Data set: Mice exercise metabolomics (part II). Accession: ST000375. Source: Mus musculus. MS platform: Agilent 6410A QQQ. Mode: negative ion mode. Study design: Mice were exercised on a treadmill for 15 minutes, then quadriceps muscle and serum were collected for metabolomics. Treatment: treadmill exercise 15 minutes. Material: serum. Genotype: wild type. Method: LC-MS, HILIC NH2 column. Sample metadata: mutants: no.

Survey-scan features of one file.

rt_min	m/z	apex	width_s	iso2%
9.04	143.108	1.5e3	100	-
9.04	125.096	1.4e3	17	-
9.06	141.018	1.9e3	37	-
9.06	218.995	9.2e2	22	-
9.07	697.463	1.7e3	26	-
9.07	130.993	1.3e3	70	-
9.09	283.265	3.0e3	67	-
9.09	346.120	2.6e3	28	-
9.09	739.002	2.4e3	43	-
9.09	180.990	1.2e3	36	-
9.09	280.984	1.1e3	46	-
9.09	272.087	1.1e3	13	-
9.09	177.042	1.0e3	52	-
9.11	225.079	9.3e2	13	-
9.12	183.964	1.9e3	43	-
9.12	205.019	1.3e3	9	-
9.12	444.973	9.0e2	40	-
9.14	751.003	8.3e2	23	-
9.17	712.987	2.6e3	33	-
9.17	698.470	2.0e3	31	-
9.17	118.052	1.8e3	10	-
9.17	154.948	1.4e3	25	-
9.19	176.046	1.7e3	58	-
9.21	172.959	2.3e3	50	-
9.21	194.909	1.1e3	17	-
9.21	265.150	9.5e2	8	-
9.21	250.039	8.7e2	7	-
9.22	727.002	1.5e3	39	-
9.22	698.972	1.4e3	21	-
9.24	168.033	1.6e3	7	-
9.24	115.077	1.3e3	69	-
9.26	712.484	3.6e3	43	-
9.26	168.035	1.4e3	20	-
9.26	208.073	1.4e3	15	-
9.26	227.202	1.3e3	69	-
9.26	159.105	1.2e3	9	-
9.27	208.936	2.3e3	20	-
9.27	223.040	1.7e3	21	-
9.29	705.990	8.6e2	73	-
9.31	141.018	1.9e3	60	-
9.32	339.035	2.0e3	15	-
9.32	256.236	1.0e3	16	-
9.32	199.169	8.9e2	6	-
9.32	251.035	8.8e2	8	-
9.36	195.811	2.0e3	53	-
9.36	171.140	1.6e3	62	-
9.36	112.052	1.2e3	18	-
9.36	271.097	1.0e3	19	-
9.36	118.053	9.2e2	7	-
9.37	195.044	2.4e3	39	-
9.37	982.019	2.3e3	281	-
9.37	325.025	1.7e3	20	-
9.37	209.066	8.5e2	23	-
9.39	699.476	9.9e2	32	-
9.41	417.074	1.4e3	33	-
9.41	341.034	1.1e3	33	-
9.42	713.491	1.9e3	38	-
9.42	739.506	1.3e3	11	-
9.42	118.052	1.1e3	23	-
9.42	161.995	9.4e2	15	-
9.44	525.302	1.2e3	10	-
9.44	187.105	1.2e3	7	-
9.46	251.038	1.1e3	17	-
9.46	180.991	1.1e3	27	-
9.46	173.092	8.7e2	20	-
9.47	59.015	1.3e3	63	-
9.47	321.133	1.1e3	14	-
9.47	702.196	1.0e3	33	-
9.47	736.994	9.0e2	13	-
9.49	524.300	3.7e3	11	-
9.49	345.091	2.5e3	32	-
9.51	263.056	3.0e3	30	-
9.51	570.284	1.3e3	15	-
9.51	710.475	1.1e3	11	-
9.51	256.239	1.1e3	16	-
9.51	265.145	1.0e3	28	-
9.52	248.044	3.2e3	32	-
9.52	330.082	1.5e3	30	-
9.52	713.994	1.4e3	33	-
9.52	316.067	1.3e3	25	-
9.52	321.129	9.1e2	11	-
9.54	271.158	1.1e3	27	-
9.54	690.441	8.3e2	19	-
9.56	274.053	3.5e3	32	-
9.56	701.191	3.0e3	37	-
9.56	182.011	1.8e3	16	-
9.56	288.068	1.5e3	30	-
9.56	276.052	1.4e3	22	-
9.56	388.133	1.1e3	34	-
9.59	134.895	3.2e3	87	-
9.59	258.920	2.0e3	13	15
9.59	217.121	1.8e3	20	-
9.61	689.440	1.5e3	28	-
9.61	331.107	1.5e3	24	-
9.61	136.893	1.5e3	43	-
9.61	210.935	1.5e3	16	-
9.61	330.920	1.3e3	22	-
9.61	332.083	8.6e2	7	-
9.62	210.932	1.7e3	17	-
9.62	331.103	1.6e3	23	-
9.62	250.044	1.3e3	26	-
9.62	334.150	1.3e3	30	-
9.62	232.924	8.6e2	13	-
9.64	283.088	4.1e3	14	-
9.64	703.190	1.6e3	36	-
9.64	137.037	1.3e3	19	-
9.64	592.361	1.2e3	10	-
9.64	1185.733	1.0e3	9	96
9.64	209.022	9.5e2	9	-
9.64	389.121	9.0e2	12	-
9.66	593.368	1.5e3	10	-
9.66	347.095	1.4e3	28	-
9.66	248.118	1.1e3	15	-
9.66	258.148	9.6e2	20	-
9.67	208.936	3.3e3	17	-
9.67	182.008	9.9e2	6	-
9.69	113.037	3.3e3	15	-
9.69	300.038	2.0e3	11	-
9.69	329.093	1.3e3	32	-
9.69	130.062	1.1e3	9	-
9.69	146.062	1.0e3	8	-
9.69	203.051	9.1e2	6	-
9.69	216.070	8.4e2	7	-
9.71	217.118	1.8e3	6	-
9.71	118.049	1.2e3	9	-
9.72	205.018	2.1e3	13	-
9.72	160.842	1.6e3	23	-
9.72	308.088	1.3e3	11	-
9.72	227.200	9.0e2	13	-
9.72	535.175	8.6e2	12	-
9.74	162.840	1.5e3	99	-
9.74	323.097	1.2e3	9	-
9.74	256.237	1.0e3	16	-
9.74	310.085	8.7e2	9	-
9.76	419.087	3.7e3	8	-
9.76	405.070	3.5e3	9	-
9.76	189.005	1.6e3	14	-
9.76	418.087	1.1e3	10	-
9.76	289.986	1.0e3	9	-
9.76	404.078	9.6e2	10	-
9.76	290.990	8.3e2	7	-
9.77	269.979	2.1e3	12	-
9.77	193.000	1.9e3	14	-
9.77	287.989	1.7e3	11	-
9.77	280.983	9.5e2	21	-
9.79	212.022	1.9e3	25	-
9.79	300.988	9.7e2	11	-
9.81	176.047	1.1e3	7	-
9.86	194.993	8.5e2	14	-
9.87	214.050	3.7e3	20	-
9.91	197.809	2.8e3	132	-
9.91	301.096	1.6e3	25	-
9.91	414.990	1.2e3	10	-
9.92	146.984	3.8e3	25	-
9.94	195.812	2.3e3	84	-
9.94	199.805	1.6e3	68	-
9.94	92.929	1.0e3	20	-
9.96	315.044	2.0e3	29	-
9.96	217.012	1.5e3	21	-
9.96	373.007	9.0e2	10	-
9.96	416.166	8.6e2	19	-
9.97	373.001	8.8e2	19	-
9.99	261.091	1.2e3	10	-
9.99	433.127	1.1e3	23	-
10.01	577.150	1.3e3	23	-
10.01	476.153	1.3e3	15	-
10.01	315.111	1.2e3	22	-
10.02	364.129	2.0e3	19	-
10.04	433.120	1.7e3	14	-
10.04	837.255	1.4e3	20	-
10.04	781.296	1.2e3	16	-
10.06	575.152	2.5e3	23	-
10.06	242.123	1.0e3	18	-
10.07	367.103	1.6e3	15	-
10.07	315.107	9.4e2	8	-
10.09	1041.403	2.9e3	13	30
10.09	275.093	2.7e3	18	-
10.09	178.099	2.1e3	19	-
10.09	409.087	1.1e3	23	-
10.11	148.986	3.3e3	5	-
10.11	151.052	2.2e3	18	-
10.11	648.216	2.2e3	20	-
10.11	1033.988	9.1e2	369	-
10.12	171.028	3.7e3	51	-
10.12	115.075	1.5e3	43	-
10.12	910.030	8.4e2	21	-
10.12	502.419	8.4e2	9	-
10.14	352.131	3.1e3	15	-
10.14	910.320	1.2e3	16	-
10.14	387.112	1.1e3	24	-
10.14	241.208	9.1e2	6	-
10.16	649.216	9.3e2	14	-
10.17	905.336	2.4e3	20	-
10.17	137.036	1.3e3	7	-
10.17	167.014	1.1e3	8	-
10.17	277.086	1.0e3	14	-
10.19	1083.385	2.0e3	16	53
10.19	217.055	1.1e3	6	-
10.19	332.105	1.0e3	23	-
10.19	256.235	9.9e2	11	-
10.19	307.105	9.4e2	8	-
10.19	373.110	9.1e2	20	-
10.21	523.203	1.0e3	11	-
10.21	633.111	9.7e2	27	-
10.21	199.036	8.4e2	9	-
10.22	323.098	2.9e3	24	-
10.22	145.059	1.8e3	25	-
10.22	258.079	1.2e3	10	-
10.22	270.977	9.7e2	14	-
10.24	160.062	3.4e3	9	-
10.24	309.082	1.4e3	11	-
10.26	879.240	1.6e3	13	91
10.26	356.035	1.3e3	28	-
10.26	359.034	1.3e3	20	-
10.26	129.018	1.2e3	31	-
10.27	301.090	1.2e3	7	-
10.29	232.071	3.9e3	24	-
10.29	675.094	1.6e3	17	98
10.29	665.213	1.3e3	18	-
10.29	321.054	1.1e3	20	-
10.29	358.033	1.1e3	24	-
10.29	635.108	8.5e2	29	-
10.31	619.133	2.8e3	18	-
10.31	371.007	1.1e3	35	-
10.31	129.092	8.5e2	57	-
10.32	319.057	2.8e3	31	-
10.32	268.086	1.7e3	19	-
10.32	618.139	1.1e3	20	-
10.32	208.072	1.0e3	38	-
10.34	412.991	3.3e3	25	-
10.34	201.045	2.2e3	12	-
10.34	168.965	9.8e2	21	-
10.34	373.005	9.0e2	16	-
10.34	735.048	9.0e2	14	-
10.36	300.077	1.5e3	7	-
10.36	430.967	9.9e2	24	-
10.36	379.012	9.7e2	33	-
10.36	177.042	8.9e2	12	-
10.36	88.041	8.5e2	11	-
10.37	256.078	1.4e3	11	-
10.37	256.237	1.2e3	101	-
10.39	146.083	2.4e3	11	-
10.39	111.007	1.3e3	31	-
10.39	193.004	1.1e3	16	-
10.39	316.120	1.0e3	12	-
10.41	414.989	3.0e3	27	-
10.41	458.224	2.6e3	11	-
10.41	212.024	2.0e3	9	-
10.41	413.074	9.4e2	7	-
10.41	474.947	9.1e2	24	-
10.42	205.019	1.9e3	37	-
10.42	377.014	1.6e3	28	-
10.42	416.991	1.1e3	14	-
10.42	470.953	9.2e2	13	-
10.42	199.170	8.6e2	91	-
10.44	472.947	1.7e3	28	-
10.44	222.018	1.4e3	13	-
10.44	345.091	1.1e3	38	-
10.46	298.989	2.1e3	20	-
10.46	301.091	1.0e3	17	-
10.46	434.973	9.5e2	34	-
10.47	193.053	1.5e3	42	-
10.47	324.096	1.2e3	27	-
10.47	280.982	1.0e3	21	-
10.47	436.971	8.4e2	30	-
10.49	112.052	1.0e3	34	-
10.51	383.114	2.6e3	16	-
10.51	470.949	9.6e2	32	-
10.52	405.074	1.0e3	17	-
10.52	276.056	1.0e3	13	-
10.52	227.200	8.4e2	6	-
10.54	216.099	2.9e3	15	-
10.54	181.027	2.7e3	12	-
10.54	309.103	1.5e3	10	-
10.54	185.994	8.9e2	9	-
10.56	270.976	2.7e3	21	-
10.56	232.999	9.9e2	7	-
10.57	288.987	1.6e3	26	-
10.59	274.055	1.7e3	32	-
10.59	160.843	1.4e3	25	-
10.59	130.993	1.1e3	53	-
10.61	173.026	1.2e3	12	-
10.61	143.107	1.1e3	9	-
10.61	136.894	1.1e3	31	-
10.62	248.045	1.2e3	13	-
10.62	200.891	8.7e2	10	-
10.64	127.002	8.5e2	33	-
10.66	150.887	1.7e3	30	-
10.66	152.884	1.6e3	31	-
10.66	121.029	9.3e2	36	-
10.66	132.921	9.0e2	37	-
10.67	276.051	9.5e2	8	-
10.69	181.024	2.1e3	14	-
10.69	199.804	1.4e3	12	-
10.69	145.059	1.1e3	15	-
10.69	417.067	8.9e2	24	-
10.69	240.885	8.4e2	7	-
10.71	252.068	9.5e2	15	-
10.72	258.849	1.5e3	25	-
10.72	248.049	9.3e2	8	-
10.74	149.047	1.5e3	14	-
10.74	268.801	1.3e3	17	-
10.74	238.885	8.3e2	13	-
10.76	249.036	2.8e3	43	-
10.76	188.940	1.4e3	25	-
10.76	185.023	1.1e3	9	-
10.76	116.038	9.8e2	12	-
10.77	94.926	2.5e3	31	-
10.77	208.937	1.9e3	22	-
10.79	92.929	3.3e3	33	-
10.79	176.984	2.9e3	86	-
10.79	198.893	1.5e3	28	-
10.79	122.969	1.2e3	22	-
10.79	286.911	1.2e3	18	-
10.79	198.965	9.0e2	19	-
10.79	193.006	8.3e2	6	-
10.81	171.139	1.5e3	93	-
10.81	268.805	1.0e3	6	-
10.81	469.100	1.0e3	10	-
10.81	246.898	8.7e2	10	-
10.81	250.837	8.7e2	18	-
10.81	132.923	8.7e2	12	-
10.82	232.926	1.6e3	25	-
10.82	256.852	1.5e3	28	-
10.82	233.001	1.0e3	35	-
10.82	192.034	9.8e2	9	-
10.82	198.962	9.3e2	21	-
10.84	152.939	1.8e3	30	-
10.84	280.983	1.1e3	25	-
10.87	200.889	1.5e3	19	-
10.87	131.083	1.2e3	45	-
10.87	217.087	1.1e3	7	-
10.87	230.987	8.7e2	25	-
10.91	116.970	2.4e3	38	-
10.91	255.109	1.8e3	14	-
10.91	227.200	9.1e2	5	-
10.92	458.929	1.6e3	9	-
10.92	402.968	1.4e3	9	-
10.92	456.934	9.9e2	11	-
10.94	398.975	3.5e3	10	-
10.94	400.972	3.2e3	11	-
10.94	364.997	1.7e3	29	-
10.94	384.979	1.0e3	27	-
10.94	420.958	9.6e2	13	-
10.96	240.037	1.5e3	15	-
10.96	545.162	1.3e3	14	-
10.96	707.017	1.3e3	9	-
10.96	422.955	1.1e3	8	-
10.96	705.022	9.0e2	23	-
10.96	218.098	8.4e2	7	-
10.97	649.061	2.8e3	22	-
10.97	647.064	2.7e3	22	-
10.97	327.023	1.9e3	24	-
10.97	230.055	1.1e3	18	-
10.97	372.100	9.9e2	5	-
10.99	487.205	3.7e3	16	-
10.99	157.124	2.0e3	65	-
10.99	897.149	1.7e3	17	-
10.99	611.086	1.2e3	16	-
10.99	955.109	1.1e3	18	-
10.99	853.172	1.1e3	16	-
10.99	613.086	1.0e3	17	-
10.99	309.075	9.4e2	10	-
11.01	1143.240	8.9e2	15	-
11.02	329.085	3.6e3	17	-
11.02	553.128	3.2e3	15	-
11.02	182.113	2.8e3	15	-
11.02	163.099	2.2e3	17	-
11.02	782.237	1.9e3	13	-
11.02	795.214	1.8e3	13	-
11.02	735.292	1.6e3	13	-
11.02	895.151	1.6e3	18	-
11.02	152.084	1.2e3	17	-
11.02	620.180	9.4e2	11	-
11.02	365.055	9.2e2	21	-
11.04	137.036	1.8e3	17	-
11.04	389.106	1.2e3	19	-
11.04	337.115	1.1e3	13	-
11.04	1043.304	1.1e3	11	50
11.04	335.093	8.8e2	14	-
11.06	737.253	2.8e3	11	-
11.06	307.038	2.5e3	26	-
11.06	127.052	2.3e3	16	-
11.06	263.058	1.4e3	27	-
11.06	293.090	1.3e3	12	-
11.06	985.341	1.3e3	11	-
11.06	174.063	1.3e3	22	-
11.06	372.098	1.2e3	12	-
11.06	1145.239	9.8e2	14	53
11.07	269.064	3.6e3	21	-
11.07	547.124	2.4e3	16	-
11.07	1085.283	2.0e3	13	75
11.07	549.117	1.2e3	17	-
11.07	555.126	1.0e3	16	-
11.07	555.187	9.4e2	9	-
11.09	164.085	2.2e3	13	-
11.09	517.152	1.5e3	9	-
11.09	496.175	1.2e3	7	-
11.09	240.118	1.2e3	20	-
11.09	240.040	1.2e3	12	-
